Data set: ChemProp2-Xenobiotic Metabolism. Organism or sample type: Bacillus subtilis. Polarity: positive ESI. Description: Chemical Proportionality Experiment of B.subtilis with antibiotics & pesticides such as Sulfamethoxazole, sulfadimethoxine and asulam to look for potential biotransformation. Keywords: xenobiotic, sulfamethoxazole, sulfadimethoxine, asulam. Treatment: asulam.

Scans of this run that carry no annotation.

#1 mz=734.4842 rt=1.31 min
74.0971	100
183.1624	58
185.1593	54
147.1858	14
294.2240	5

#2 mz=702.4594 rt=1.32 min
74.0971	100
183.1624	76
185.1598	18
147.1856	14
219.8974	6
219.8725	5
294.2246	4

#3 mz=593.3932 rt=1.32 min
74.0971	100
183.1623	56
217.2277	31
185.1591	11
147.1855	10
303.3413	6

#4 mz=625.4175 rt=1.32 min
74.0971	100
185.1593	36
183.1625	23
147.1854	10
303.3339	4

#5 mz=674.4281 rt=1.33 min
74.0971	100
183.1624	86
185.1595	18
147.1855	14
222.0212	8
401.2954	4

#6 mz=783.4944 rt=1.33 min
183.1624	100
74.0971	80
147.1856	13
185.1589	11
403.2905	10
401.2923	10
292.2263	8
252.0721	5
294.2248	5
346.0876	5
203.9696	4

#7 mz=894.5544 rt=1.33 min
183.1624	100
74.0971	74
185.1593	29
403.2909	22
147.1856	18
401.2958	14
292.2276	7
294.2240	5
405.2869	5

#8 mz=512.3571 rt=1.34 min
74.0971	100
183.1627	27
185.1590	10
147.1857	5

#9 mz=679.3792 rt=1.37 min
132.0552	100
74.0970	60
183.1622	23
134.0524	21
205.1441	17
241.1207	14
185.1592	10
96.0787	10
350.1870	7
147.1857	6
352.1843	6
243.1168	6
221.8732	5
399.7415	5

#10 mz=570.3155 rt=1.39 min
132.0551	100
74.0970	70
134.0524	25
183.1622	15
96.0787	14
303.3286	7
205.1447	6
243.1165	6
333.3146	6
502.3669	6
104.9376	5

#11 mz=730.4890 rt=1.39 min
74.0970	100
183.1623	88
185.1593	15
147.1856	14
292.2282	4

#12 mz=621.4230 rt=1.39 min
74.0971	100
183.1624	57
185.1593	14
147.1858	10

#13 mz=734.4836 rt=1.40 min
74.0970	100
185.1593	51
183.1624	50
147.1855	14
75.1005	4

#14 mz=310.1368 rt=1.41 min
310.1356	100
292.1268	57
156.1013	10
282.1235	10
182.0798	10
201.1029	9
127.0489	8
269.0874	7
222.1206	7
292.0449	6
86.0972	6
303.3440	5
248.0424	5
265.1542	5

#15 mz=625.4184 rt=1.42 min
74.0971	100
185.1594	33
183.1623	24
147.1857	8
75.1002	5

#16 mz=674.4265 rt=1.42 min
74.0971	100
183.1623	83
185.1595	19
147.1851	13

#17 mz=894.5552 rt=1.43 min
183.1623	100
74.0971	76
185.1593	31
403.2910	28
147.1856	15
401.2944	14
292.2274	6
294.2261	5
405.2861	4

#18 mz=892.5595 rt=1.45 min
183.1624	100
74.0971	71
401.2933	22
147.1855	15
185.1595	14
403.2911	14
292.2283	8

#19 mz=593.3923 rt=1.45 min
74.0971	100
183.1624	49
147.1853	10
185.1594	10
217.7656	8
341.0605	4
303.3315	4

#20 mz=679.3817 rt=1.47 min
132.0552	100
74.0970	69
183.1619	28
134.0520	23
205.1440	19
350.1862	14
241.1201	13
352.1812	9
185.1598	9
526.2853	7
223.1720	7
96.0786	7
243.1166	7
207.1423	6

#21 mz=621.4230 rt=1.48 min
74.0970	100
183.1623	52
185.1593	13
147.1857	10

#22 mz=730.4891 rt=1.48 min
74.0971	100
183.1623	89
185.1593	18
147.1857	14
292.2279	5

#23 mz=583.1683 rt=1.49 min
341.0611	100
215.1183	25
565.1572	24
187.1229	19
243.1119	14
537.1584	12
295.0550	9
160.1120	5

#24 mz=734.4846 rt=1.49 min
74.0971	100
183.1624	50
185.1593	43
147.1856	14
217.7654	5
294.2257	4

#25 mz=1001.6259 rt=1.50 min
183.1622	100
74.0970	45
401.2928	34
403.2902	17
185.1595	14
147.1855	13
292.2274	6
390.4662	5

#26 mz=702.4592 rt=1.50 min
74.0971	100
183.1625	86
185.1596	18
147.1858	12

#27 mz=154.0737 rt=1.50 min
154.0738	100
70.0658	94
112.0271	11
126.0789	8
125.1160	7
98.0478	5
137.0712	4

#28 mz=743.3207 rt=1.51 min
341.0612	100
533.1877	66
215.1175	15
505.1950	13
295.0568	10
187.1231	10
243.1128	8
501.2168	8
360.1394	4
551.1973	4

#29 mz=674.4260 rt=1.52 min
74.0971	100
183.1624	79
147.1855	13
185.1594	13

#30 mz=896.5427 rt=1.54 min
74.0970	100
183.1623	95
185.1593	59
403.2914	29
147.1855	21
405.2868	12
401.2950	10
294.2244	10
292.2260	6
184.1655	5

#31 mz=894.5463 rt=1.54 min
183.1624	100
74.0970	80
185.1592	27
403.2911	24
147.1856	16
401.2941	15
292.2256	6
405.2854	5
294.2256	5

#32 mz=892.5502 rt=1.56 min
183.1623	100
74.0970	72
401.2936	25
403.2910	17
185.1590	14
147.1855	13
292.2286	8

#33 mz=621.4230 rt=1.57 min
74.0971	100
183.1623	53
185.1594	13
147.1856	10

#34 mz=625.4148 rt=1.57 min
74.0970	100
185.1591	38
183.1622	25
147.1853	10
75.1004	4

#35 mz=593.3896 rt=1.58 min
74.0970	100
183.1622	46
185.1591	12
147.1855	7
141.1003	4
303.3246	4

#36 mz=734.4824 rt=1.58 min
74.0971	100
183.1623	52
185.1593	49
147.1857	13

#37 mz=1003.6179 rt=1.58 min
183.1623	100
74.0970	60
403.2918	36
401.2916	34
185.1598	28
147.1859	15
292.2309	11
432.8329	6
506.7854	6
116.0700	5
234.7559	5
133.9709	5
184.1646	5

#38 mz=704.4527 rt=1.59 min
74.0971	100
183.1625	67
185.1596	34
217.7933	26
147.1862	8
303.3416	7
420.1802	4
390.3842	4
234.2572	4

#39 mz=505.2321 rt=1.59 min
313.1073	100
84.9602	69
331.1173	46
285.1114	26
303.1198	13
336.1236	9
295.0943	8
196.9269	7
354.6697	7
102.9704	7
267.1032	6
303.3288	6

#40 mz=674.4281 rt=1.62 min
74.0971	100
183.1624	82
185.1594	17
147.1859	13

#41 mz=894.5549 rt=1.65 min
183.1624	100
74.0971	90
185.1594	34
403.2915	25
147.1856	16
401.2934	16
292.2286	8
294.2249	5
405.2877	5

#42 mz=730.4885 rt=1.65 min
74.0971	100
183.1624	89
185.1593	17
147.1857	13
292.2282	4

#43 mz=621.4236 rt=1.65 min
74.0971	100
183.1624	54
185.1593	12
147.1857	9

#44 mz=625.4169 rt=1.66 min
74.0971	100
185.1593	40
183.1621	27
147.1857	10

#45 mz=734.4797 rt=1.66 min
74.0970	100
185.1593	57
183.1623	57
147.1857	12
294.2256	5

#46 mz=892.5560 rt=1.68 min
183.1624	100
74.0971	76
401.2943	25
403.2907	14
147.1858	14
185.1594	14
292.2282	9

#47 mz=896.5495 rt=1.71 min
183.1622	100
74.0971	91
185.1597	60
403.2917	29
147.1854	20
405.2864	19
294.2248	12
401.2915	10
292.2258	6
252.1739	5
336.7747	5
434.2062	5
434.4055	5
184.1646	5

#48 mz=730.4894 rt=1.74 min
74.0970	100
183.1623	84
185.1593	18
147.1855	14

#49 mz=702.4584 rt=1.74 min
74.0971	100
183.1623	90
185.1593	16
147.1857	15
221.0569	6
221.0798	6

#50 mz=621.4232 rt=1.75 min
74.0970	100
183.1623	58
185.1594	15
147.1856	10

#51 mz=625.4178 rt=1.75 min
74.0970	100
185.1593	30
183.1622	27
147.1857	8

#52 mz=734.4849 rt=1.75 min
74.0971	100
183.1624	50
185.1593	49
147.1856	13

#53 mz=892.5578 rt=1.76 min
183.1623	100
74.0971	66
401.2946	21
147.1855	14
185.1593	13
403.2907	12
292.2282	9

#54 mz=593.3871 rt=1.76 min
74.0971	100
183.1622	58
185.1599	11
147.1855	9
303.3198	6
335.0259	5

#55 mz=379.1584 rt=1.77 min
379.1589	100
361.1471	15
74.0970	6
267.1100	6
196.0703	6
303.3215	6
193.0970	6
349.1472	4

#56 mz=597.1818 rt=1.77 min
343.0769	100
371.0717	30
569.1880	12
353.0615	9
325.0661	9
327.0814	5
74.0971	4

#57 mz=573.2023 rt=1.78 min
301.0859	100
329.0806	51
319.0965	49
347.0922	18
283.0744	8
370.1061	4
74.0969	4

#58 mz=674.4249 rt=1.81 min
74.0971	100
183.1624	81
185.1593	14
147.1857	14
303.3180	6
292.2289	5

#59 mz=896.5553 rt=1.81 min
183.1623	100
74.0970	98
185.1593	61
403.2907	22
147.1855	20
405.2880	15
401.2937	11
294.2258	8
184.1663	5
292.2259	4

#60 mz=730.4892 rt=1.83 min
74.0970	100
183.1623	93
185.1593	18
147.1856	15
292.2280	5

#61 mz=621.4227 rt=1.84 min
74.0971	100
183.1624	50
185.1593	12
147.1857	10

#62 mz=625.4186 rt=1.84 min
74.0970	100
185.1592	37
183.1623	25
147.1865	8

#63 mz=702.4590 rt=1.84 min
74.0971	100
183.1623	84
185.1588	15
147.1857	12
292.2275	5

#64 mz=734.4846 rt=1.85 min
74.0971	100
183.1624	46
185.1593	45
147.1859	13

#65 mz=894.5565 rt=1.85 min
183.1624	100
74.0971	73
185.1595	31
403.2911	23
147.1856	18
401.2945	17
292.2269	7
294.2242	5
220.9221	5
405.2847	4

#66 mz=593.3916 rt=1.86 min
74.0971	100
183.1626	51
185.1598	12
147.1859	8
303.3349	5

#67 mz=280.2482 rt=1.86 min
74.0971	100
57.0704	12
252.1134	6
136.0751	5
189.0899	4
181.0430	4

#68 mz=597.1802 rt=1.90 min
343.0768	100
353.0610	16
569.1876	12
371.0714	6

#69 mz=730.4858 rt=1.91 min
74.0970	100
183.1622	82
185.1593	18
147.1855	14
292.2281	5

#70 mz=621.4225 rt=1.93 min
74.0971	100
183.1624	53
185.1593	13
147.1856	10

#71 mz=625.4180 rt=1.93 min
74.0971	100
185.1593	38
183.1623	28
147.1856	10

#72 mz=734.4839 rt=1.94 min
74.0970	100
183.1622	59
185.1592	53
147.1855	15
184.1647	5
294.2254	4

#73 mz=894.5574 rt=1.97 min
183.1624	100
74.0971	85
185.1592	35
403.2920	27
147.1860	17
401.2943	16
292.2272	7
294.2265	5
405.2867	5

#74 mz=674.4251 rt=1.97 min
74.0971	100
183.1622	80
185.1591	15
147.1859	11
86.8700	4
334.0728	4

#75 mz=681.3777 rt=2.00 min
132.0551	100
74.0971	81
134.0524	56
205.1442	20
183.1623	18
243.1178	14
352.1828	11
185.1583	11
241.1211	10
147.1859	10
456.8311	7
96.0787	6

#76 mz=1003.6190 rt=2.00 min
183.1621	100
74.0971	58
403.2906	25
185.1596	24
401.2954	23
147.1858	13
303.3141	8
620.9275	5
292.2283	5
370.7047	5
510.9367	5
303.3475	5
232.8181	5
383.9516	5

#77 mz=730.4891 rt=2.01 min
74.0971	100
183.1623	85
185.1593	17
147.1856	14

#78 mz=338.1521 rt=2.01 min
193.0972	100
84.9602	34
315.1225	19
287.1271	17
333.1335	14
338.1491	11
305.1388	10
165.1023	10
265.0471	7
206.1286	7
247.0372	5
269.1176	5
82.9452	4
102.9704	4

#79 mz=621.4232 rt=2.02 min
74.0970	100
183.1622	51
185.1592	12
147.1856	10

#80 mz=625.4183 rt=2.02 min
74.0970	100
185.1592	36
183.1623	24
217.7616	10
147.1859	9

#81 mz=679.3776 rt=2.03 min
132.0551	100
74.0970	62
183.1620	22
134.0521	18
205.1441	13
96.0787	10
350.1860	10
241.1196	9
243.1175	8
185.1595	7
158.9816	5
303.3189	5

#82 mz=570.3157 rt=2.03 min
132.0552	100
74.0970	71
134.0524	25
183.1617	12
96.0786	9
205.1439	7
241.1191	6
66.0050	5

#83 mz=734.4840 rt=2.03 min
74.0970	100
183.1623	52
185.1594	49
147.1857	14

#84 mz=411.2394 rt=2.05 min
74.0971	100
193.0972	42
57.0705	11

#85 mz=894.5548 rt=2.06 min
183.1623	100
74.0970	82
185.1591	35
403.2904	25
401.2953	17
147.1853	15
292.2271	7
294.2247	6
405.2874	6
219.1942	5

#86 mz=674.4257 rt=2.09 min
74.0970	100
183.1624	83
147.1855	16
185.1593	14
401.2919	4

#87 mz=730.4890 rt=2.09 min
74.0970	100
183.1623	90
185.1592	18
147.1856	14
292.2279	5

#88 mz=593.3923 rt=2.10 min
74.0970	100
183.1622	48
147.1856	11
221.0611	8
185.1589	7
221.0401	5
182.1406	4

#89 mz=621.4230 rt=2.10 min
74.0970	100
183.1623	53
185.1593	13
147.1856	11

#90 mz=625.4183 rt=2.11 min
74.0971	100
185.1593	35
183.1625	24
147.1855	8
219.2537	4

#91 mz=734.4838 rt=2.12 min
74.0970	100
183.1623	51
185.1593	49
147.1856	13
294.2251	4
